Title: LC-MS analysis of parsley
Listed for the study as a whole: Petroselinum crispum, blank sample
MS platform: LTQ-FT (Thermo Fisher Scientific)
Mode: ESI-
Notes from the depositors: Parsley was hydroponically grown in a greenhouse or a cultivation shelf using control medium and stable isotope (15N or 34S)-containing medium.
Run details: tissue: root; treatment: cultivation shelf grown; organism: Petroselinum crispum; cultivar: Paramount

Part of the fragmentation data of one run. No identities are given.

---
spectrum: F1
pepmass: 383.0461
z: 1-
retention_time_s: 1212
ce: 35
ms2:
  341.1765: 33
  337.2235: 5
  323.2934: 9
  190.9684: 100

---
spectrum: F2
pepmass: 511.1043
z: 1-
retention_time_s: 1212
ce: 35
ms2:
  492.8256: 9
  449.0242: 6
  407.2111: 5
  319.0229: 100
  318.2618: 6
  301.1208: 9

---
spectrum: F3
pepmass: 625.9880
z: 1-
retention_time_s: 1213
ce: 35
ms2:
  598.4596: 5
  591.2961: 10
  584.3287: 18
  524.1146: 11
  436.0579: 100
  435.0750: 13
  426.9703: 5
  374.0693: 4
  286.0987: 28
  242.0519: 17
  228.2537: 5
  224.1234: 15

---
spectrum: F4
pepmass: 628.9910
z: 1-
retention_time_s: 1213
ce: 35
ms2:
  436.9802: 100
  332.9580: 10
  285.9326: 9
  242.2213: 6

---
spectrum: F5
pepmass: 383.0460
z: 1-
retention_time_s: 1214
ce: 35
ms2:
  355.2584: 6
  341.1420: 8
  339.1295: 10
  323.1302: 5
  265.0674: 4
  206.9930: 7
  191.0347: 100

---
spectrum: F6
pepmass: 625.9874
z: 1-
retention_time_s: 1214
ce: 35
ms2:
  611.8421: 23
  610.1516: 40
  609.1279: 11
  584.1314: 100
  573.9891: 8
  530.2435: 42
  498.1776: 18
  497.1310: 7
  493.8483: 10
  483.2397: 6
  438.1346: 54
  435.9081: 62
  435.1979: 36
  371.9898: 19
  320.9646: 24
  286.0625: 58
  242.2395: 44
  223.9435: 10
  201.8729: 57
  193.1383: 5

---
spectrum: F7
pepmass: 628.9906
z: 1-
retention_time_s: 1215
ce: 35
ms2:
  584.1437: 5
  437.0466: 100
  332.9792: 21
  314.8102: 4
  286.1635: 6
  242.1838: 5

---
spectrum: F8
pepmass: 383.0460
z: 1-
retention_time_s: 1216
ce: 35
ms2:
  365.3346: 9
  341.2681: 84
  339.1425: 5
  337.2603: 19
  323.1501: 98
  262.3136: 15
  253.0201: 8
  241.0714: 8
  233.2319: 7
  191.0146: 100
  158.9846: 11
  148.8821: 5

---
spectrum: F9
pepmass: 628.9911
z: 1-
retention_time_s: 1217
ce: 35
ms2:
  437.1004: 100
  332.7998: 6

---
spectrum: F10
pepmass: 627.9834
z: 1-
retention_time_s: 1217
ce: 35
ms2:
  584.3644: 40
  537.1954: 18
  436.0167: 100
  435.3557: 68
  390.0618: 51
  331.7745: 12
  320.8057: 15
  305.8484: 11
  286.0769: 92
  242.2084: 47
  238.9051: 17
  224.2047: 18

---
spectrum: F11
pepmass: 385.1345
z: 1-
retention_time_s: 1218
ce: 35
ms2:
  339.1555: 100

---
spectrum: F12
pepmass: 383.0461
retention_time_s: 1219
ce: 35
ms2:
  365.3579: 37
  341.2067: 100
  339.0642: 18
  337.1423: 34
  323.2665: 70
  290.7858: 5
  278.2319: 4
  267.8187: 9
  233.1062: 6
  192.0942: 12
  191.0606: 46
  148.9809: 27
  124.8335: 5
  114.9415: 14

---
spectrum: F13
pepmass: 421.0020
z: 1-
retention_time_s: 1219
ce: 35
ms2:
  403.0079: 5
  191.0415: 100

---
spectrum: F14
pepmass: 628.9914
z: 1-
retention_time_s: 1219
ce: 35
ms2:
  584.5739: 7
  437.0198: 100
  229.1027: 4

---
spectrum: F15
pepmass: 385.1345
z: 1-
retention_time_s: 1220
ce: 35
ms2:
  339.1577: 100

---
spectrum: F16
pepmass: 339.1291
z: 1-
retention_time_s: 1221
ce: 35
ms2:
  207.0435: 100
  161.0624: 7

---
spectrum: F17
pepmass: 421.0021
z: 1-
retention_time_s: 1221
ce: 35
ms2:
  403.1115: 5
  190.9775: 100

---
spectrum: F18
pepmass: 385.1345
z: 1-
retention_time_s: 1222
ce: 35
ms2:
  339.1442: 100

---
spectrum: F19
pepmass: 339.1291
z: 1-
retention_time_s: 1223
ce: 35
ms2:
  206.9975: 100
  161.0361: 7

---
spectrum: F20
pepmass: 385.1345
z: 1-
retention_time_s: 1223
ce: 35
ms2:
  340.2117: 100
  339.2814: 9

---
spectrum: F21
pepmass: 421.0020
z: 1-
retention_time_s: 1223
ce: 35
ms2:
  403.0547: 7
  190.9503: 100

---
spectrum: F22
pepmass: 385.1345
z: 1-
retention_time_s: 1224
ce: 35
ms2:
  339.1675: 100

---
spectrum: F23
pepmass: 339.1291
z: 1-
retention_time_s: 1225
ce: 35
ms2:
  207.0482: 100
  161.0040: 7

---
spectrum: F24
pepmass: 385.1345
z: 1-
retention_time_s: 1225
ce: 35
ms2:
  340.2470: 100
  339.2293: 13

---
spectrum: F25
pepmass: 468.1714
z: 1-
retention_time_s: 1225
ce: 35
ms2:
  383.2272: 10
  339.2023: 100
  306.0812: 15

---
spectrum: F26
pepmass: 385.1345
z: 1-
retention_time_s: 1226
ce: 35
ms2:
  339.1631: 100

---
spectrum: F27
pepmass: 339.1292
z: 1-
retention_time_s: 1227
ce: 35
ms2:
  207.0802: 100
  160.9351: 8

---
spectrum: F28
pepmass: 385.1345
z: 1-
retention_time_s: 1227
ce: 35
ms2:
  340.1899: 100
  339.2656: 10

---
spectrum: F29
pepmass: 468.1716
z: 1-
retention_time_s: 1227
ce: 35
ms2:
  339.2441: 100
  306.0607: 6

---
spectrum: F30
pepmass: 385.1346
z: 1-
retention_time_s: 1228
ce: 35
ms2:
  339.2012: 100

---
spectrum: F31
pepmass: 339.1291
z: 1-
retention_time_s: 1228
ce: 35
ms2:
  207.0567: 100
  161.0004: 7

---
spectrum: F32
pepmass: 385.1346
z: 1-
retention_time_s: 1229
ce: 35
ms2:
  340.2018: 100
  339.1793: 8

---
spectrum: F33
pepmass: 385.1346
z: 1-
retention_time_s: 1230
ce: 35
ms2:
  339.1660: 100

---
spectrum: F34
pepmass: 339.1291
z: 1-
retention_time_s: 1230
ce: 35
ms2:
  207.0754: 100
  160.9819: 7

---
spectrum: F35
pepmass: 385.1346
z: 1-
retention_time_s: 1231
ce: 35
ms2:
  340.1598: 100
  339.1740: 10

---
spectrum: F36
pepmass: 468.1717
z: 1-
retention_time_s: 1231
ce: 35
ms2:
  339.2451: 100

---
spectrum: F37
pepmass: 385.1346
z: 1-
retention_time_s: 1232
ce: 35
ms2:
  339.1867: 100

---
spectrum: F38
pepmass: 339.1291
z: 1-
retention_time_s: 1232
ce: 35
ms2:
  207.0473: 100
  161.0138: 7

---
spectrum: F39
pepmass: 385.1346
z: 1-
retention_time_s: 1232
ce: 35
ms2:
  340.2183: 100
  339.3722: 16

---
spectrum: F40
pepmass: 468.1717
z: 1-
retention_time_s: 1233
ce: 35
ms2:
  394.0685: 4
  339.1564: 100

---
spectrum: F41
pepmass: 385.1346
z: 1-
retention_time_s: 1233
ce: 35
ms2:
  341.1859: 100
  340.2986: 33
  339.2941: 7

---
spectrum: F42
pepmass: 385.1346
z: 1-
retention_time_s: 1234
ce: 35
ms2:
  339.1640: 100

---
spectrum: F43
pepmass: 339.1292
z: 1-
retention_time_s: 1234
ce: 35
ms2:
  207.0411: 100
  160.9657: 7

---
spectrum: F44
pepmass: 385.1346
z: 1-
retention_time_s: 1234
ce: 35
ms2:
  340.1611: 100
  339.2554: 11

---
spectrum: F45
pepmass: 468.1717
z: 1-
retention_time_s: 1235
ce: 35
ms2:
  339.2596: 100

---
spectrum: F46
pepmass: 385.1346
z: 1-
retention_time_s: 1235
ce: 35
ms2:
  341.1804: 100
  340.2743: 51
  339.1728: 8

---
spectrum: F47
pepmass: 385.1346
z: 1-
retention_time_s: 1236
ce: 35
ms2:
  339.1793: 100

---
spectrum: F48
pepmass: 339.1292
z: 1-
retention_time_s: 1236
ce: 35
ms2:
  207.1220: 100
  161.0156: 8

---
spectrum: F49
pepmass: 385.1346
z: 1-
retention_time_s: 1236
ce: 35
ms2:
  340.1721: 100

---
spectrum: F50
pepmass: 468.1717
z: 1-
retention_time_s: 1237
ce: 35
ms2:
  424.1482: 5
  339.2204: 100

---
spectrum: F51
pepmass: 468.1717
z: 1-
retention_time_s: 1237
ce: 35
ms2:
  423.0186: 33
  422.3753: 4
  385.1030: 25
  340.3085: 12
  339.2275: 100

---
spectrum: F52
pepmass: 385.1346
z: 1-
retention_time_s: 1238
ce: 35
ms2:
  339.1613: 100

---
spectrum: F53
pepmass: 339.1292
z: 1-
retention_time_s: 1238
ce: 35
ms2:
  207.0355: 100
  161.0089: 8

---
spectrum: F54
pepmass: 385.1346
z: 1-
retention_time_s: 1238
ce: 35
ms2:
  340.2055: 100
  339.2598: 10

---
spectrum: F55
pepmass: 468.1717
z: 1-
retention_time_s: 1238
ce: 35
ms2:
  355.2430: 5
  339.2031: 100

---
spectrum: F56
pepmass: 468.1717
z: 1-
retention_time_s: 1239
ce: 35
ms2:
  422.9210: 38
  384.8852: 32
  340.2641: 6
  339.2767: 100

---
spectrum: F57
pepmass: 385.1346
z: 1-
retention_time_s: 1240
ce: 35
ms2:
  339.1436: 100

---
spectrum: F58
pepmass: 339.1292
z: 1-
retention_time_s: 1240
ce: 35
ms2:
  207.0534: 100
  161.0418: 7

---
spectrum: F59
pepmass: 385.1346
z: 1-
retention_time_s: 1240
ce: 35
ms2:
  340.2634: 100
  339.4167: 18

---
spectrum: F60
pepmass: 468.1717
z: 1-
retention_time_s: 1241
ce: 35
ms2:
  339.2620: 100

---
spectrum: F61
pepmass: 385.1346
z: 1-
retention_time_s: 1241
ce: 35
ms2:
  339.1692: 100

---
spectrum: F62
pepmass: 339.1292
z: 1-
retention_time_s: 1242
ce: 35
ms2:
  207.0367: 100
  160.9646: 9

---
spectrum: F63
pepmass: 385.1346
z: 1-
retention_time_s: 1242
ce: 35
ms2:
  340.2526: 100
  339.1635: 9
